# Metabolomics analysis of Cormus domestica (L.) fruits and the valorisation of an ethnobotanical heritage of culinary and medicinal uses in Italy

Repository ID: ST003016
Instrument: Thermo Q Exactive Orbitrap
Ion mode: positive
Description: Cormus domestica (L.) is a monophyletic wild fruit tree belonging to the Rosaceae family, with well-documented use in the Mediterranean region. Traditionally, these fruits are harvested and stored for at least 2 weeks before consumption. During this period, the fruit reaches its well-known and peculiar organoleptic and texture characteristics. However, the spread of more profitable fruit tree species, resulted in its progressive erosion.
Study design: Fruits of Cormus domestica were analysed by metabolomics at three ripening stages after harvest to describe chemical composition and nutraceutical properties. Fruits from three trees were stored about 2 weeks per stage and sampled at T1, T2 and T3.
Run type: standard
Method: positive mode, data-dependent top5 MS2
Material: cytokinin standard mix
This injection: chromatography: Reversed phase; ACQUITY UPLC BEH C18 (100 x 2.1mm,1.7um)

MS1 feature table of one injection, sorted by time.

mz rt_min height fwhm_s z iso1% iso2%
89.961 13.13 1.0e6 15 - - -
322.905 13.13 9.8e5 11 - - -
290.878 13.13 9.8e5 11 - - -
327.178 13.13 9.7e5 129 - - -
174.969 13.13 9.6e5 9 - - -
95.954 13.13 8.9e5 12 - - -
205.086 13.13 8.6e5 10 - - -
182.902 13.13 7.6e5 20 - - -
280.162 13.13 7.4e5 15 - - -
341.896 13.13 6.4e5 8 - - -
84.081 13.13 6.4e5 23 - - -
394.807 13.13 6.4e5 7 - - -
170.096 13.13 6.0e5 72 - - -
303.940 13.13 5.9e5 10 - - -
193.008 13.13 5.6e5 9 - - -
210.007 13.13 5.2e5 10 - - -
123.003 13.13 5.2e5 7 - - -
223.094 13.13 4.7e5 4 - - -
192.986 13.13 4.0e5 6 - - -
190.979 13.14 1.2e6 11 - - -
320.905 13.14 1.2e6 11 - - -
186.981 13.14 1.1e6 13 - - -
190.038 13.14 1.0e6 15 - - -
685.413 13.14 9.8e5 4 - - -
178.978 13.14 8.1e5 11 - - -
146.003 13.14 7.9e5 13 - - -
292.985 13.14 6.5e5 12 - - -
171.063 13.14 4.9e5 4 - - -
305.874 13.14 4.5e5 8 - - -
107.960 13.16 1.5e6 12 - - -
192.979 13.16 1.4e6 18 - - -
121.044 13.16 1.4e6 7 - - -
161.961 13.16 8.5e5 14 - - -
160.953 13.16 7.6e5 21 - - -
111.020 13.16 7.5e5 15 - - -
76.047 13.16 6.8e5 43 - - -
184.995 13.16 6.0e5 11 - - -
146.948 13.17 1.3e6 12 - - -
152.008 13.17 1.0e6 18 - - -
172.989 13.17 9.2e5 5 - - -
150.956 13.17 9.0e5 12 - - -
157.002 13.17 8.3e5 17 - - -
288.956 13.17 8.0e5 13 - - -
116.992 13.17 7.5e5 12 - - -
179.000 13.17 6.4e5 18 - - -
290.954 13.17 5.1e5 9 - - -
217.143 13.17 4.9e5 15 - - -
86.096 13.17 4.6e5 8 - - -
219.026 13.18 1.2e6 13 - - -
290.986 13.18 1.0e6 11 - - -
190.989 13.18 1.0e6 12 - - -
176.982 13.18 7.0e5 13 - - -
142.956 13.18 7.0e5 4 - - -
249.157 13.18 4.4e5 5 - - -
174.988 13.19 6.5e5 15 - - -
144.953 13.19 4.8e5 5 - - -
274.968 13.19 4.2e5 3 - - -
149.018 13.21 1.5e6 7 - - -
116.990 13.21 1.4e6 7 - - -
156.042 13.21 5.9e5 4 - - -
150.008 13.21 4.7e5 6 - - -
171.074 13.21 3.9e5 4 - - -
296.903 13.22 7.9e5 5 - - -
241.068 13.22 6.4e5 5 - - -
370.923 13.23 1.4e6 5 - - -
294.904 13.23 1.4e6 10 - - -
292.908 13.23 1.3e6 10 - - -
320.869 13.23 1.2e6 5 - - -
172.973 13.23 1.2e6 3 - - -
318.871 13.23 1.2e6 5 - - -
235.010 13.23 1.2e6 5 - - -
396.887 13.23 8.3e5 4 - - -
394.890 13.23 7.5e5 3 - - -
398.885 13.23 7.1e5 4 - - -
372.920 13.23 6.7e5 4 - - -
149.972 13.23 6.6e5 7 - - -
374.919 13.23 5.7e5 4 - - -
262.878 13.23 3.8e5 4 - - -
171.950 13.24 1.3e6 5 - - -
173.947 13.24 1.1e6 5 - - -
316.874 13.24 1.1e6 6 - - -
194.975 13.24 1.0e6 13 - - -
238.956 13.24 8.5e5 3 - - -
196.973 13.24 6.9e5 4 - - -
322.867 13.24 6.8e5 5 - - -
308.880 13.24 6.3e5 4 - - -
164.990 13.24 6.1e5 8 - - -
260.881 13.24 6.1e5 3 - - -
123.013 13.24 5.7e5 3 - - -
225.999 13.24 5.7e5 5 - - -
139.924 13.24 5.7e5 4 - - -
252.960 13.24 5.7e5 4 - - -
141.921 13.24 5.5e5 5 - - -
202.984 13.24 5.2e5 3 - - -
386.896 13.24 5.1e5 4 - - -
175.946 13.24 4.7e5 3 - - -
192.976 13.24 4.6e5 4 - - -
133.976 13.24 4.2e5 3 - - -
362.929 13.24 3.2e5 3 - - -
130.055 13.24 2.6e5 11 - - -
156.954 13.26 1.3e6 4 - - -
161.950 13.26 9.8e5 2 - - -
138.983 13.26 8.6e5 5 - - -
233.147 13.26 8.3e5 5 - - -
168.942 13.26 8.0e5 4 - - -
317.872 13.26 5.1e5 3 - - -
310.877 13.26 4.6e5 4 - - -
198.972 13.26 3.9e5 3 - - -
125.980 13.27 2.8e5 5 - - -
154.976 13.28 1.1e6 7 - - -
297.873 13.28 1.0e6 7 - - -
156.974 13.28 5.2e5 8 - - -
161.001 13.28 4.2e5 14 - - -
293.877 13.30 1.5e6 7 - - -
310.924 13.30 1.4e6 5 - - -
295.875 13.30 1.4e6 6 - - -
105.954 13.30 1.3e6 12 - - -
325.903 13.30 1.2e6 7 - - -
244.878 13.30 1.2e6 6 - - -
312.923 13.30 1.2e6 5 - - -
327.901 13.30 1.1e6 5 - - -
88.968 13.30 1.1e6 28 - - -
242.880 13.30 1.1e6 7 - - -
266.925 13.30 9.4e5 6 - - -
237.884 13.30 9.1e5 8 - - -
161.914 13.30 8.6e5 10 - - -
247.880 13.30 7.5e5 6 - - -
122.961 13.30 6.8e5 8 - - -
249.878 13.30 6.1e5 5 - - -
152.005 13.30 5.9e5 15 - - -
199.974 13.30 5.8e5 7 - - -
246.876 13.30 5.6e5 5 - - -
280.897 13.30 5.2e5 5 - - -
111.982 13.30 4.7e5 9 - - -
268.923 13.30 4.7e5 6 - - -
239.882 13.30 4.2e5 6 - - -
163.912 13.30 3.7e5 15 - - -
124.959 13.30 3.2e5 11 - - -
303.935 13.30 3.0e5 5 - - -
236.907 13.30 2.7e5 6 - - -
160.982 13.30 2.7e5 10 - - -
206.987 13.30 2.5e5 10 - - -
255.931 13.30 2.1e5 5 - - -
271.909 13.31 1.4e6 8 - - -
156.042 13.31 1.4e6 8 - - -
165.985 13.31 1.4e6 22 - - -
197.010 13.31 8.6e5 18 - - -
100.932 13.31 7.5e5 39 - - -
133.959 13.31 7.0e5 28 - - -
296.909 13.31 6.9e5 5 - - -
278.898 13.31 6.8e5 5 - - -
252.909 13.31 6.4e5 8 - - -
190.004 13.31 6.4e5 11 - - -
298.907 13.31 5.9e5 6 - - -
287.990 13.31 5.2e5 13 - - -
301.937 13.31 4.9e5 6 - - -
292.878 13.31 4.7e5 5 - - -
259.953 13.31 3.7e5 6 - - -
253.933 13.31 3.7e5 5 - - -
255.895 13.31 3.4e5 10 - - -
162.009 13.31 2.8e5 13 - - -
314.921 13.31 2.7e5 3 - - -
126.042 13.31 2.6e5 19 - - -
304.893 13.31 2.6e5 7 - - -
113.980 13.31 2.6e5 8 - - -
311.888 13.31 1.9e5 4 - - -
86.953 13.32 9.1e5 21 - - -
146.974 13.32 7.8e5 29 - - -
171.943 13.32 6.4e5 6 - - -
107.028 13.32 5.9e5 21 - - -
278.888 13.32 3.3e5 10 - - -
254.907 13.32 3.1e5 6 - - -
224.914 13.32 3.0e5 5 - - -
124.953 13.32 2.3e5 13 - - -
221.034 13.32 2.0e5 5 - - -
429.240 13.32 2.0e5 4 - - -
247.012 13.32 1.9e5 19 - - -
187.133 13.32 1.7e5 42 - - -
120.994 13.33 7.8e5 16 - - -
130.979 13.33 3.0e5 10 - - -
303.922 13.33 1.8e5 5 - - -
159.962 13.35 1.1e6 25 - - -
302.922 13.35 5.3e5 10 - - -
87.960 13.35 3.3e5 18 - - -
289.988 13.35 2.5e5 9 - - -
304.920 13.35 2.3e5 9 - - -
295.928 13.36 3.0e5 13 - - -
172.988 13.36 2.2e5 10 - - -
80.939 13.36 2.0e5 53 - - -
175.988 13.37 1.5e6 24 - - -
161.998 13.37 2.4e5 9 - - -
186.045 13.37 1.8e5 20 - - -
149.997 13.39 1.5e6 17 - - -
160.990 13.39 1.2e6 17 - - -
280.995 13.39 9.8e5 23 - - -
115.039 13.39 7.5e5 9 - - -
285.000 13.39 6.6e5 20 - - -
262.985 13.39 3.1e5 28 - - -
140.013 13.39 1.7e5 7 - - -
163.075 13.39 1.6e5 5 - - -
